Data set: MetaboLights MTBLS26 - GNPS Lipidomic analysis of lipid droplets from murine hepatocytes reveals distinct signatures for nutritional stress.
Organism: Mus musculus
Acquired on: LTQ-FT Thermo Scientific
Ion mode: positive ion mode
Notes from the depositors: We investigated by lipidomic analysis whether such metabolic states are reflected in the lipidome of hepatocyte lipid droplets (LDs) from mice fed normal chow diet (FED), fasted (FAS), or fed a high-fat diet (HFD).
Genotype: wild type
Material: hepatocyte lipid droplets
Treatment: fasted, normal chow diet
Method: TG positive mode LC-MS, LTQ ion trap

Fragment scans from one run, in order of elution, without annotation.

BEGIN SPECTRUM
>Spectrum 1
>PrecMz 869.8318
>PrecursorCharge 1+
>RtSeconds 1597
n,Mass,I
1,258.2967,52
2,265.3344,103
3,340.0302,41
4,488.4583,30
5,492.5368,27
6,527.4996,55
7,529.5934,73
8,551.1365,53
9,565.3771,39
10,577.4956,120
11,582.4888,106
12,585.3814,165
13,587.6005,431
14,589.7353,39
15,591.6374,41
16,593.5510,59
17,599.4448,736
18,605.7471,35
19,613.2726,999
20,613.8283,349
21,627.5401,39
22,631.3740,40
END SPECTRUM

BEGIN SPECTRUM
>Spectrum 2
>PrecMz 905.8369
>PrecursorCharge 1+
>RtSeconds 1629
n,Mass,I
1,575.4164,64
2,576.4448,74
3,577.4670,273
4,578.4626,353
5,603.4706,386
6,604.5230,564
7,605.5310,603
8,606.4723,999
9,607.4484,52
10,608.4464,91
11,631.5035,217
12,632.5049,425
13,870.6416,22
14,887.6564,37
15,888.5817,212
END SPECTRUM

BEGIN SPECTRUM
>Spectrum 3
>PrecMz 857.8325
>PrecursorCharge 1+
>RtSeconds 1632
n,Mass,I
1,541.5765,25
2,542.4924,975
3,556.4648,195
4,573.4111,46
5,579.4857,32
6,583.4554,31
7,584.5568,999
8,601.4826,59
9,640.5623,167
END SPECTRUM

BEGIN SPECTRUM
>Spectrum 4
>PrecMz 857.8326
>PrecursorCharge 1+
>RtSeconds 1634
n,Mass,I
1,541.6000,23
2,542.4472,999
3,556.4637,166
4,573.5048,40
5,579.4798,23
6,583.4301,28
7,584.5072,936
8,601.4234,62
9,640.5640,195
END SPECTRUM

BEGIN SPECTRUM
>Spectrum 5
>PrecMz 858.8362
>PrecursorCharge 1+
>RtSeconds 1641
n,Mass,I
1,380.2982,49
2,527.4724,87
3,528.5563,47
4,542.0075,32
5,542.7079,121
6,543.6281,181
7,544.9575,82
8,551.4296,56
9,552.4695,132
10,556.4437,56
11,573.3255,95
12,574.4878,703
13,580.7414,283
14,584.5553,234
15,585.5618,327
16,586.1541,177
17,601.3448,406
18,602.2297,999
19,602.7877,347
20,618.7648,30
21,620.6452,35
22,641.5261,122
END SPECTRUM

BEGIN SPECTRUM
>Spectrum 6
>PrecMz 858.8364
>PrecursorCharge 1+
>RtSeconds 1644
n,Mass,I
1,266.0835,22
2,524.4997,47
3,542.4924,569
4,543.4809,999
5,551.3315,40
6,552.4666,22
7,556.4448,200
8,557.6144,92
9,574.2964,258
10,579.5454,241
11,580.3209,230
12,584.5392,377
13,585.5409,855
14,601.5113,173
15,602.4969,655
16,640.7929,92
17,641.5713,158
END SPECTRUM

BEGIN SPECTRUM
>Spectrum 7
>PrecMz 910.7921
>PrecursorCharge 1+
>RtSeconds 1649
n,Mass,I
1,575.3918,28
2,577.4639,77
3,578.4266,39
4,597.4073,160
5,598.4250,103
6,599.4343,283
7,600.4241,174
8,603.4464,105
9,604.4849,128
10,605.4815,214
11,606.5394,169
12,608.5130,29
13,625.4641,678
14,626.4817,580
15,627.4885,999
16,628.4877,648
17,629.4810,62
18,630.4566,57
19,631.5408,87
20,632.4760,75
21,653.4840,390
22,654.4714,294
END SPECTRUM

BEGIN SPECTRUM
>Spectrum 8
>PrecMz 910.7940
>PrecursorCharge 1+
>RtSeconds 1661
n,Mass,I
1,576.5273,29
2,577.5519,33
3,578.6454,58
4,597.3995,158
5,598.4324,181
6,599.4852,244
7,600.5371,185
8,603.4608,151
9,604.4221,178
10,605.4816,235
11,606.4489,217
12,608.6017,38
13,625.4377,711
14,626.4884,659
15,627.4955,999
16,628.4611,961
17,629.4713,81
18,630.4926,49
19,631.4641,67
20,632.5053,80
21,653.4280,385
22,654.4888,452
END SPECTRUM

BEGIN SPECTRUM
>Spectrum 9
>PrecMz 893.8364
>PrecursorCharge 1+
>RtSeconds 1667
n,Mass,I
1,549.5546,23
2,564.3583,50
3,566.4374,26
4,577.4409,536
5,578.4582,831
6,579.4015,42
7,580.3967,63
8,589.4199,40
9,591.5073,262
10,592.5101,366
11,593.4850,400
12,594.5157,771
13,605.5046,150
14,606.4532,277
15,611.5887,63
16,613.6234,67
17,619.4942,476
18,620.5220,999
19,622.4837,23
20,637.6110,24
21,875.8348,29
22,876.5958,402
END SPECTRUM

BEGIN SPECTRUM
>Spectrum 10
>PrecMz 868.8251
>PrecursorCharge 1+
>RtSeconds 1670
n,Mass,I
1,579.5090,338
2,580.4641,943
3,581.4831,999
4,851.5309,38
END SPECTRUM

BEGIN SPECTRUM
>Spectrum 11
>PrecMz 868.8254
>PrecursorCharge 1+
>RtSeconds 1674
n,Mass,I
1,579.5652,289
2,580.4658,875
3,581.4619,999
4,851.8345,21
END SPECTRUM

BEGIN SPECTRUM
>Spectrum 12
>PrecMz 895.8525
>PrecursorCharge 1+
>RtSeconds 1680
n,Mass,I
1,487.1818,60
2,550.3636,61
3,579.5170,762
4,580.0909,54
5,580.6288,453
6,592.7201,241
7,594.5850,176
8,595.2728,56
9,596.7273,59
10,597.5483,234
11,599.7273,83
12,606.9083,107
13,613.8182,54
14,614.5455,62
15,620.7012,265
16,621.4557,967
17,622.5928,685
18,624.7273,56
19,639.5846,130
20,877.7725,131
21,878.7677,999
22,885.6857,156
END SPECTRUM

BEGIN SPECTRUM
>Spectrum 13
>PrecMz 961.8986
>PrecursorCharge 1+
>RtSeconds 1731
n,Mass,I
1,574.1359,75
2,576.5004,63
3,577.7273,35
4,579.4152,80
5,602.7004,197
6,603.5806,699
7,604.4651,275
8,605.5861,94
9,606.6766,89
10,633.7550,262
11,634.7687,74
12,635.3636,44
13,661.4689,381
14,662.5605,685
15,663.6721,390
16,664.5644,323
17,687.7273,37
18,688.4662,155
19,689.4957,94
20,893.8737,70
21,926.9213,166
22,944.6872,999
END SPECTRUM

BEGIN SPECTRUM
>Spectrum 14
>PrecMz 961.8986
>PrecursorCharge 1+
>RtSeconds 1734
n,Mass,I
1,256.8692,138
2,575.8182,49
3,602.1818,43
4,603.4921,210
5,604.4033,98
6,634.7880,165
7,661.7252,493
8,662.7430,384
9,663.5896,439
10,664.7776,109
11,687.6774,84
12,688.6851,123
13,818.7861,108
14,908.7819,105
15,926.8652,120
16,944.7194,999
END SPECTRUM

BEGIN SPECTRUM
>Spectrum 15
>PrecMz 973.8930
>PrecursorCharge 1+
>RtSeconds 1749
n,Mass,I
1,602.6375,153
2,604.7273,42
3,618.7273,48
4,645.3627,205
5,661.8182,41
6,674.6179,999
7,676.6577,453
8,700.7273,41
9,843.8542,140
10,938.9202,198
11,956.8417,536
END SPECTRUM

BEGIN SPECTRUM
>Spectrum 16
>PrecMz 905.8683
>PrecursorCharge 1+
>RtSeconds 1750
n,Mass,I
1,577.8939,154
2,599.4059,61
3,601.5127,64
4,603.5349,171
5,606.5455,38
6,621.6364,27
7,622.5913,73
8,623.5809,999
9,624.4057,69
10,625.4638,304
11,627.3171,59
12,882.8769,215
13,887.7726,139
END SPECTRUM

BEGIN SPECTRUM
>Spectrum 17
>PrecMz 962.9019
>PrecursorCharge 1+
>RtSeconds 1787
n,Mass,I
1,577.6503,629
2,578.7650,168
3,604.6821,129
4,605.6418,275
5,606.8671,141
6,634.2728,56
7,661.6364,73
8,662.5424,980
9,663.5826,999
10,665.6001,209
11,687.2728,82
12,688.6262,323
13,689.6336,647
14,926.6858,120
15,939.7273,61
16,945.3636,55
17,946.0106,289
END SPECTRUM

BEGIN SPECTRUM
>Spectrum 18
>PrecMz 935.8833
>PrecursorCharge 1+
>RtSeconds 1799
n,Mass,I
1,311.2274,98
2,549.6808,85
3,551.2299,92
4,577.4650,398
5,578.6159,425
6,590.5042,114
7,605.7273,38
8,606.6479,208
9,633.4999,126
10,634.6375,331
11,635.5955,178
12,636.4125,463
13,661.8320,219
14,662.6188,999
15,800.0519,83
16,868.0000,45
END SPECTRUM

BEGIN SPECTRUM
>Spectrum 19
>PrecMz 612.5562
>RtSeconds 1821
n,Mass,I
1,221.0658,49
2,222.2017,28
3,267.0332,52
4,268.0819,27
5,269.0390,92
6,280.7183,43
7,281.2215,40
8,283.0999,65
9,313.3180,74
10,339.3634,87
11,341.2070,179
12,354.9875,525
13,356.0055,290
14,356.9602,999
15,451.4379,39
16,476.7773,60
17,486.9082,32
18,543.7394,78
19,544.7258,173
20,579.0741,58
21,594.6993,130
22,595.4483,102
END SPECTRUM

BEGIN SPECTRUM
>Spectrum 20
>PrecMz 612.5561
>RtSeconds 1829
n,Mass,I
1,221.2380,65
2,223.2159,36
3,268.9716,30
4,281.1018,71
5,282.0763,32
6,283.0884,42
7,313.3443,73
8,339.3560,89
9,341.4058,27
10,354.9927,488
11,355.9931,260
12,357.0596,999
13,372.9435,59
14,451.3399,23
15,472.2904,26
16,476.7475,23
17,486.9962,38
18,543.8488,68
19,544.6259,28
20,577.5787,90
21,578.5688,30
22,595.4817,65
END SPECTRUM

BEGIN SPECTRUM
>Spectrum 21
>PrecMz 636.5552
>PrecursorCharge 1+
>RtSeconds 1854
n,Mass,I
1,337.2603,117
2,339.2303,181
3,363.3146,44
4,365.1796,102
5,468.1396,49
6,472.4985,42
7,486.6822,79
8,500.8156,92
9,535.7811,43
10,554.6878,44
11,567.6409,271
12,568.8940,495
13,601.4672,695
14,618.2972,146
15,619.2760,999
16,620.0012,33
END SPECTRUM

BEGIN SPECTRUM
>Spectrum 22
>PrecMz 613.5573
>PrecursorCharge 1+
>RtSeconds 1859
n,Mass,I
1,221.1101,92
2,267.1740,111
3,281.1402,64
4,282.0963,95
5,283.2662,150
6,314.3207,70
7,339.9774,96
8,342.0625,131
9,355.2480,278
10,356.1013,584
11,357.1319,584
12,358.0871,619
13,373.1268,49
14,476.7960,406
15,477.9816,225
16,486.8253,219
17,494.5732,112
18,506.0517,49
19,544.8080,999
20,545.8353,330
21,578.9875,128
22,596.3499,133
END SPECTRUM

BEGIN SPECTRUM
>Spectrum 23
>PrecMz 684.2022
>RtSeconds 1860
n,Mass,I
1,221.0809,41
2,267.0920,50
3,281.0444,20
4,295.1487,25
5,341.0595,204
6,355.0942,166
7,383.4013,33
8,384.3291,77
9,409.4638,33
10,412.3904,35
11,428.9593,999
12,547.7722,49
13,615.8570,183
END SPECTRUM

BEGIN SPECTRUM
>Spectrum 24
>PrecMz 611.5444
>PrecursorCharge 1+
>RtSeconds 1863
n,Mass,I
1,221.1563,30
2,222.1051,32
3,267.0663,29
4,281.0805,106
5,282.2690,39
6,313.0287,54
7,338.1938,24
8,354.9490,609
9,356.0370,999
10,357.1146,37
11,371.9297,45
12,474.8838,96
13,489.8243,22
14,542.8201,453
15,576.5583,77
16,577.4080,21
17,578.1007,21
END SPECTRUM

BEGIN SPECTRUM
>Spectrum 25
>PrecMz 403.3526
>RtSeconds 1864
n,Mass,I
1,234.9547,28
2,273.2198,21
3,276.9232,69
4,284.2639,105
5,288.9073,82
6,318.0150,109
7,331.0416,25
8,332.9643,58
9,334.8012,999
10,335.9405,84
11,343.0360,61
12,344.9835,365
13,361.3098,30
14,384.9477,101
END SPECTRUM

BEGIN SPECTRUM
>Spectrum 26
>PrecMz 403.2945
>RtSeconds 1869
n,Mass,I
1,215.0860,58
2,222.8694,30
3,227.0474,29
4,240.8727,34
5,247.0528,34
6,289.0458,58
7,305.0464,32
8,321.0509,55
9,334.9293,999
10,342.9549,180
11,344.0186,30
12,344.9806,164
13,350.9509,39
14,356.8735,157
15,357.9935,65
16,359.9470,36
17,361.6783,30
18,382.6858,49
19,384.8489,157
20,385.3985,94
21,386.0918,53
22,399.1086,82
END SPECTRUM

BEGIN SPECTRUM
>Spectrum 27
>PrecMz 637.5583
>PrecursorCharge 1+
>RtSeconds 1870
n,Mass,I
1,339.2357,42
2,340.3151,130
3,366.2246,61
4,443.2198,56
5,459.0468,38
6,464.3217,33
7,472.8621,50
8,474.8629,39
9,565.9978,58
10,568.7332,999
11,569.8875,251
12,572.5071,40
13,576.9795,124
14,578.6741,52
15,591.7783,34
16,602.5613,328
17,619.7192,81
18,620.4679,422
19,623.1389,74
20,624.4103,41
END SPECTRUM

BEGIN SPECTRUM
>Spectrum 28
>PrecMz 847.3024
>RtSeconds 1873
n,Mass,I
1,319.1818,25
2,547.4023,297
3,549.5728,470
4,573.4824,886
5,574.4545,20
6,575.5098,999
7,577.5089,78
8,601.4009,345
9,601.9091,26
10,603.5942,72
11,670.7160,92
12,687.4519,73
13,702.7273,20
14,765.2728,21
15,778.7215,604
16,779.8182,29
17,803.8627,53
18,811.7773,62
19,826.9595,50
20,829.1340,43
21,829.7761,576
END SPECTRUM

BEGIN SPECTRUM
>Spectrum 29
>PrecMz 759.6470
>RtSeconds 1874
n,Mass,I
1,221.0909,30
2,250.1818,30
3,280.9726,999
4,282.1108,380
5,298.7601,136
6,299.7273,37
7,341.0905,115
8,416.4125,64
9,429.0591,246
10,429.9906,679
11,472.1818,29
12,500.7724,45
13,503.0823,177
14,503.9064,597
15,598.7694,55
16,629.8237,52
17,644.9529,276
18,674.8182,36
19,690.7374,453
20,691.3612,229
21,691.8937,128
22,744.2664,237
END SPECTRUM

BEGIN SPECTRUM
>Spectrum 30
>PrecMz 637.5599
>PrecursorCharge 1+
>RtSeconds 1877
n,Mass,I
1,161.0909,49
2,338.3455,340
3,339.0646,287
4,447.2727,73
5,475.9538,124
6,490.7273,59
7,492.7956,310
8,504.0000,51
9,562.1790,271
10,568.6418,276
11,602.4216,767
12,620.0629,986
13,620.6312,999
END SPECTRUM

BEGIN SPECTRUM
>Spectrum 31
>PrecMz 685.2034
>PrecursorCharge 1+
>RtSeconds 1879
n,Mass,I
1,221.1775,26
2,267.7060,45
3,281.1788,23
4,340.9104,158
5,341.9404,115
6,355.0321,134
7,356.0491,114
8,367.2624,26
9,372.0472,24
10,385.2642,28
11,411.3079,282
12,428.9078,363
13,429.9204,999
14,439.4785,154
15,440.4980,27
16,467.3513,38
17,495.3611,28
18,523.4939,57
19,551.2838,39
20,616.7245,70
21,640.6464,27
22,667.7014,34
END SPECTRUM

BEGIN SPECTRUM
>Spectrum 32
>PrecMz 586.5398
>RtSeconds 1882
n,Mass,I
1,261.1747,111
2,299.3195,87
3,311.2253,105
4,313.2555,999
5,341.1143,481
6,372.6775,53
7,397.3876,136
8,425.3636,32
9,439.2188,126
10,442.9550,86
11,453.4905,424
12,467.2814,163
13,495.1318,108
14,518.0874,100
15,518.9421,551
16,527.0476,58
17,539.9949,197
18,540.7676,56
19,550.9091,35
20,568.3221,284
21,569.3159,50
END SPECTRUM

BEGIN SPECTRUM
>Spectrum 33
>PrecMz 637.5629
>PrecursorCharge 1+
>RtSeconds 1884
n,Mass,I
1,336.8702,81
2,338.3173,89
3,339.3500,308
4,365.1841,154
5,448.5455,38
6,476.6810,67
7,491.0000,47
8,492.9206,170
9,568.8182,34
10,569.9554,66
11,602.2259,500
12,602.7544,471
13,609.3173,70
14,620.5189,999
END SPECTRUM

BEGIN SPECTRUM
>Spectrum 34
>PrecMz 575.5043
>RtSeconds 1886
n,Mass,I
1,149.1660,157
2,150.9950,68
3,163.1831,195
4,172.9982,68
5,175.1777,143
6,189.0850,87
7,197.0529,65
8,213.1764,154
9,227.1676,98
10,235.1376,161
11,245.2712,356
12,247.1065,101
13,263.1802,760
14,313.2350,999
15,319.3211,932
16,339.4095,179
17,501.3119,62
18,506.9509,231
19,515.0849,79
20,528.9436,86
21,545.4529,123
22,552.1634,106
END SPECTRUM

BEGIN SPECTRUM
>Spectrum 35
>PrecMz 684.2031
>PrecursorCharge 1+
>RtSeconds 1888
n,Mass,I
1,221.0718,38
2,267.1296,37
3,281.1595,23
4,341.0126,268
5,355.1046,219
6,383.1400,32
7,384.2137,46
8,428.9344,999
9,502.8919,27
10,615.8723,22
11,637.8787,26
END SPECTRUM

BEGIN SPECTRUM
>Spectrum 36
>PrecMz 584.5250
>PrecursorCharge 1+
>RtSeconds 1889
n,Mass,I
1,313.2312,999
2,341.3193,121
3,397.4870,198
4,425.3625,231
5,439.2603,113
6,467.3124,419
7,468.9091,26
8,505.0909,29
9,517.9557,171
10,518.9791,466
11,526.0909,32
12,540.1349,175
13,569.1624,240
14,572.3570,130
END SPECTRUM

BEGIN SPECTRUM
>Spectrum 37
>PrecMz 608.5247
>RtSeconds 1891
n,Mass,I
1,263.2312,48
2,311.1716,80
3,329.3168,39
4,335.4058,57
5,337.3098,114
6,435.4061,44
7,461.5034,39
8,463.4546,20
9,464.6847,64
10,477.0000,20
11,548.2728,26
12,549.3636,21
13,573.2782,332
14,590.5452,156
15,591.3314,999
END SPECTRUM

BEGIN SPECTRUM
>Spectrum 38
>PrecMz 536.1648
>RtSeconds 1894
n,Mass,I
1,281.0821,479
2,476.9081,41
3,502.7879,308
4,518.7815,999
5,519.3836,31
END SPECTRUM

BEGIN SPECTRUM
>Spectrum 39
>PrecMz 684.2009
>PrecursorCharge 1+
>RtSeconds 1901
n,Mass,I
1,221.0677,35
2,266.9985,50
3,281.1946,43
4,340.9148,380
5,355.0708,195
6,358.6977,25
7,383.3447,29
8,384.4534,24
9,410.3181,43
10,428.9554,999
11,445.0441,20
12,578.5833,22
13,637.9969,20
14,666.6691,39
END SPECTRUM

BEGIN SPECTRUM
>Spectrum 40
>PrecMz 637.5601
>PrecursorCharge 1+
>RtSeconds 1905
n,Mass,I
1,158.9091,29
2,253.0909,39
3,263.3245,69
4,340.2767,197
5,365.3381,229
6,369.2749,117
7,414.9091,36
8,478.4138,104
9,484.8182,30
10,555.9091,34
11,570.0450,53
12,591.0407,96
13,592.0859,110
14,602.3331,825
15,607.2686,132
16,620.5001,999
END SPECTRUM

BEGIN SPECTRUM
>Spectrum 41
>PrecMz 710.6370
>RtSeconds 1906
n,Mass,I
1,367.1441,52
2,408.1389,44
3,411.3739,849
4,437.3193,999
5,439.3596,582
6,441.3157,44
7,465.4316,290
8,482.6873,63
9,496.9091,21
10,521.4931,40
11,530.6364,24
12,548.4545,22
13,549.3351,265
14,557.7941,113
15,577.4792,569
16,627.5034,40
17,628.7729,69
18,642.0000,21
19,642.7651,52
20,649.2728,24
21,666.6921,51
22,693.3004,255
END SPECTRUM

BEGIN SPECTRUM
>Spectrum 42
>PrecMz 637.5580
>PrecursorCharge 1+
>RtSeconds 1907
n,Mass,I
1,264.3262,86
2,338.2287,71
3,339.2740,268
4,423.9091,41
5,433.2727,31
6,440.3289,86
7,463.8182,36
8,476.8265,178
9,478.8660,70
10,508.5455,42
11,555.1306,115
12,602.5414,999
13,619.5855,230
14,620.4510,465
END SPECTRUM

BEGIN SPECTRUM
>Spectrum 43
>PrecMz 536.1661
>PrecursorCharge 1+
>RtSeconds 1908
n,Mass,I
1,281.0246,548
2,502.8012,278
3,517.9947,21
4,518.8309,999
END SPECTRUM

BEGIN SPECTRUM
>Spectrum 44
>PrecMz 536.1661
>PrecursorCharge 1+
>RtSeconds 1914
n,Mass,I
1,221.1230,24
2,281.0071,509
3,502.8710,382
4,517.8883,43
5,518.7920,999
END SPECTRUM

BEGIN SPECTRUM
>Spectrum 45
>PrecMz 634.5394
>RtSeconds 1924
n,Mass,I
1,335.3573,59
2,337.3118,61
3,384.9071,67
4,474.7822,77
5,565.5564,102
6,566.9128,93
7,587.8696,37
8,599.3502,241
9,599.9583,36
10,617.5259,999
END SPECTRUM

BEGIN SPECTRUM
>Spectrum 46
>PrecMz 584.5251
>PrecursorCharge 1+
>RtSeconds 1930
n,Mass,I
1,311.2273,41
2,313.2095,999
3,327.1819,104
4,341.4001,56
5,369.4546,25
6,397.2884,106
7,398.7273,23
8,425.4546,32
9,435.0390,52
10,439.3676,174
11,453.3942,411
12,467.4519,71
13,497.7695,72
14,517.7927,96
15,518.9533,49
16,523.2632,99
17,551.5041,69
END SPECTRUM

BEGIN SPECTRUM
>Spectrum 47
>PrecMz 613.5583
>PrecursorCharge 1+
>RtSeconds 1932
n,Mass,I
1,223.1881,68
2,267.1293,102
3,281.0659,37
4,338.8689,35
5,340.2357,55
6,342.4138,49
7,355.0957,241
8,356.0676,619
9,357.1563,732
10,358.0125,999
11,372.9529,31
12,417.0461,30
13,454.4627,37
14,462.9047,64
15,476.8592,39
16,491.9445,29
17,544.7354,98
18,545.5448,62
19,566.7769,37
20,578.4510,72
21,595.0396,35
22,596.4175,205
END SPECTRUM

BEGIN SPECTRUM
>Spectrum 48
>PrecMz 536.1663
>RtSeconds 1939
n,Mass,I
1,280.9885,543
2,503.0158,312
3,518.7574,999
END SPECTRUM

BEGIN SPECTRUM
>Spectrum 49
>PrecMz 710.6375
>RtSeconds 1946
n,Mass,I
1,229.1818,24
2,383.3246,62
3,411.4320,278
4,425.3979,52
5,437.3116,999
6,438.2338,47
7,439.4431,724
8,464.3082,51
9,465.4066,61
10,467.4277,135
11,521.3289,50
12,549.6953,219
13,563.4119,40
14,567.0422,54
15,577.5103,372
16,628.8564,48
17,642.9536,58
18,657.7273,23
19,663.7249,110
20,664.9091,24
21,692.4031,43
22,693.3951,110
END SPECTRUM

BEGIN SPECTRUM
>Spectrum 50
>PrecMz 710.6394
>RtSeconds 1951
n,Mass,I
1,177.1411,59
2,367.2727,30
3,411.4055,615
4,437.4103,999
5,439.3835,814
6,467.3526,68
7,507.1418,46
8,521.9086,122
9,549.4234,300
10,551.6364,21
11,577.4912,373
12,642.9276,115
13,650.6829,51
14,693.2189,178
END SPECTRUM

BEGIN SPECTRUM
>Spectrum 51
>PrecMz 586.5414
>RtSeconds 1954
n,Mass,I
1,295.0443,50
2,313.1666,999
3,341.3226,117
4,369.4546,42
5,372.7822,84
6,411.1961,181
7,425.3944,202
8,436.9121,130
9,439.3775,206
10,453.4660,188
11,455.2296,60
12,467.5107,128
13,504.8674,257
14,518.8649,114
15,551.2219,89
16,568.5072,115
17,569.1349,60
END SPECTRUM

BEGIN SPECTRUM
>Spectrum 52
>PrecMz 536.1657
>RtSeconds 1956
n,Mass,I
1,220.9683,29
2,281.0347,649
3,298.7938,56
4,502.8496,413
5,517.4021,21
6,518.7705,999
END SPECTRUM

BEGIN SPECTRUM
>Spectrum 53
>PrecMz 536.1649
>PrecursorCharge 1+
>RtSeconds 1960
n,Mass,I
1,280.9743,512
2,298.8361,35
3,502.8802,399
4,518.7289,999
END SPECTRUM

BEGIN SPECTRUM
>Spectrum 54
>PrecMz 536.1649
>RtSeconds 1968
n,Mass,I
1,281.0060,544
2,502.8615,385
3,518.7806,999
END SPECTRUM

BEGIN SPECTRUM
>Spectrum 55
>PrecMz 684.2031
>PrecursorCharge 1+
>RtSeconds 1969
n,Mass,I
1,207.0839,26
2,221.1053,43
3,266.9222,44
4,281.0921,31
5,324.9948,25
6,340.9001,438
7,355.0840,195
8,358.7778,31
9,410.1815,44
10,428.9518,999
11,666.7942,24
END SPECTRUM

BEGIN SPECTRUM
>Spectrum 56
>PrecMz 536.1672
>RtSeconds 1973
n,Mass,I
1,221.2379,23
2,281.0895,572
3,298.8307,34
4,502.3636,35
5,502.8672,395
6,518.7762,999
7,519.3083,75
END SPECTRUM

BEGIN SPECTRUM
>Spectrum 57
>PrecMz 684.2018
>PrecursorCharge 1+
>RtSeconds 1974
n,Mass,I
1,207.1280,21
2,267.0175,27
3,340.9862,291
4,355.0891,178
5,358.6875,25
6,384.2576,23
7,428.9326,999
8,445.1332,22
END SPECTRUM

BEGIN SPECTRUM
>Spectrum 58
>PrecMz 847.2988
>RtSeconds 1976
n,Mass,I
1,263.1267,53
2,456.9595,42
3,547.3706,97
4,549.4670,349
5,573.4881,999
6,574.5458,77
7,575.3832,600
8,577.5878,58
9,601.5098,248
10,686.8182,26
11,778.5068,45
12,811.5605,99
13,829.6357,384
END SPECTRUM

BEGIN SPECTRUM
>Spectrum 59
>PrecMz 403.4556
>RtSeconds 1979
n,Mass,I
1,175.0000,46
2,235.1725,245
3,250.9091,55
4,258.2350,421
5,259.1436,239
6,273.0000,46
7,284.0909,61
8,304.7650,155
9,311.2727,44
10,320.7731,130
11,328.8194,146
12,334.9224,999
13,358.7273,44
14,368.1818,51
15,382.9586,106
16,385.3102,766
17,385.9522,98
END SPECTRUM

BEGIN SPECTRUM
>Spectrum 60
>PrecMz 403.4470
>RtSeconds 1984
n,Mass,I
1,141.1365,111
2,176.9091,44
3,190.2253,61
4,196.1420,66
5,226.9112,58
6,243.0970,122
7,251.1388,96
8,258.3138,74
9,287.2234,87
10,312.9514,80
11,328.8619,91
12,334.9436,999
13,341.1328,104
14,345.7273,34
15,357.0134,184
16,357.9091,44
17,363.2157,74
18,374.4546,31
19,375.7287,119
20,382.8585,98
21,385.1641,435
22,385.9755,305
END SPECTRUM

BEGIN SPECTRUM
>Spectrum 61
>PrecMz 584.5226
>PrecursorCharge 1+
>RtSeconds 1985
n,Mass,I
1,285.1735,219
2,311.3177,389
3,313.1549,430
4,325.1818,53
5,353.1298,164
6,367.3636,65
7,369.3369,289
8,410.7791,152
9,420.9104,254
10,438.4003,193
11,451.1386,218
12,455.2727,78
13,515.8661,162
14,516.5881,145
15,531.3219,123
16,549.4430,817
17,566.4100,459
18,567.4221,999
END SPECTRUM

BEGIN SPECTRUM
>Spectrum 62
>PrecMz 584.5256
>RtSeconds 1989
n,Mass,I
1,257.0909,54
2,285.0474,116
3,311.2754,490
4,313.3682,209
5,378.9091,94
6,409.2014,282
7,423.1144,466
8,433.6943,147
9,435.0933,244
10,447.6808,139
11,451.1818,71
12,453.3165,189
13,465.9497,161
14,502.7858,326
15,515.5947,123
16,516.7273,67
17,537.7780,121
18,549.6095,781
19,566.9980,999
20,567.6828,146
END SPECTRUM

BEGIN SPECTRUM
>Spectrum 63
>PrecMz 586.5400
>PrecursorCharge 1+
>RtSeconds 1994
n,Mass,I
1,311.1400,90
2,313.2040,999
3,341.1961,183
4,360.9091,43
5,369.3013,207
6,400.8182,39
7,411.3636,46
8,425.3590,396
9,439.3636,46
10,440.7729,97
11,453.3508,221
12,467.3564,452
13,540.4545,40
14,551.3729,297
END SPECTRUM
